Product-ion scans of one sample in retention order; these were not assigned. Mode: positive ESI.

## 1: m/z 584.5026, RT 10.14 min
584.502 100,
582.877 10,
582.454 11,
582.360 3,
581.453 18,
581.335 2,
566.470 2,
563.044 2,
520.593 2,
517.530 2,
515.160 2,
368.221 2,
325.212 4,
306.296 3,
305.246 2,
303.228 2,
301.207 5,
281.185 2,
265.108 2,
263.959 2,
216.927 2,
158.971 2

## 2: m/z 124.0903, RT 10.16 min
124.091 100,
83.065 1

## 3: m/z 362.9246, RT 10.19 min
296.960 5,
277.068 6,
226.952 76,
168.958 6,
158.967 78,
158.184 7,
91.983 4,
90.982 100

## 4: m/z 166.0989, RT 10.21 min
166.101 76,
150.069 6,
149.090 10,
137.096 7,
125.094 17,
124.091 100,
122.984 7,
109.082 10,
83.068 9

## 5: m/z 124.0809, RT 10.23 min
98.063 24,
84.057 68,
83.065 100,
81.077 43

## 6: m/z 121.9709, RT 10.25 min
121.969 100,
100.950 5,
82.070 10

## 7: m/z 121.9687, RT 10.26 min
121.969 100,
83.065 5

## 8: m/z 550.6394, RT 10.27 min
550.632 100,
536.548 8,
508.226 2,
481.284 2,
394.011 2,
350.720 2,
319.006 2,
299.349 7,
299.050 3,
298.347 13,
298.314 3,
284.307 2,
283.319 2,
280.303 3,
268.293 4,
256.265 2,
254.288 2,
200.956 2,
175.952 3,
159.121 2,
140.059 2,
90.982 2

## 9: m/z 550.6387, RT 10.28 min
548.564 25,
548.404 34,
547.502 31,
536.540 100,
530.392 29,
522.373 25,
517.360 23,
484.181 19,
414.969 24,
407.380 19,
363.200 24,
361.273 28,
308.296 30,
298.344 98,
298.309 28,
280.305 19,
271.043 19,
261.011 19,
223.027 21,
208.138 23,
200.956 20,
164.163 24

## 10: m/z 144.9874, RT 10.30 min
144.985 27,
131.965 11,
123.970 4,
121.970 100

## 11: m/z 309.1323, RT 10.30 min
309.131 100,
307.150 4,
307.119 3,
293.139 3,
280.906 4,
268.065 4,
250.211 5,
240.960 4,
228.105 6,
174.948 6

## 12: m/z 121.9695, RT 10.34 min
121.972 100,
94.070 8

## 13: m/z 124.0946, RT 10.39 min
83.067 100

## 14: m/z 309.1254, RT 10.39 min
244.068 61,
244.013 39,
243.022 61,
235.126 41,
172.981 100,
161.008 41,
90.981 39

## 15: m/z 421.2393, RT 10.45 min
421.237 100,
419.202 6,
377.979 7,
336.980 5,
322.068 4,
321.152 17,
321.024 8,
286.991 5,
255.120 5,
234.933 5,
226.970 8,
226.949 4,
221.057 5,
199.092 5,
158.972 7,
149.065 8,
148.983 5,
141.100 10,
133.107 5,
90.980 12,
80.956 7,
74.943 5

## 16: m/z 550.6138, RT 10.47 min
548.644 10,
548.538 68,
547.399 18,
530.525 15,
519.545 10,
482.953 12,
449.247 14,
416.038 13,
343.199 13,
319.241 16,
299.347 13,
298.348 100,
296.336 14,
282.279 13,
265.257 13,
264.269 80,
236.240 16,
235.133 19,
226.948 21,
226.049 15,
224.240 14,
158.969 14

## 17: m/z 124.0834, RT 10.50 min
107.066 55,
83.066 100

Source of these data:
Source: Homo sapiens
Instrument: impact
Material: feces
Method: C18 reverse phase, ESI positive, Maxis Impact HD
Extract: ethanol-water (9:1)
Clinical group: healthy
Time: day 2
Project: Malawi Legume Study
MassIVE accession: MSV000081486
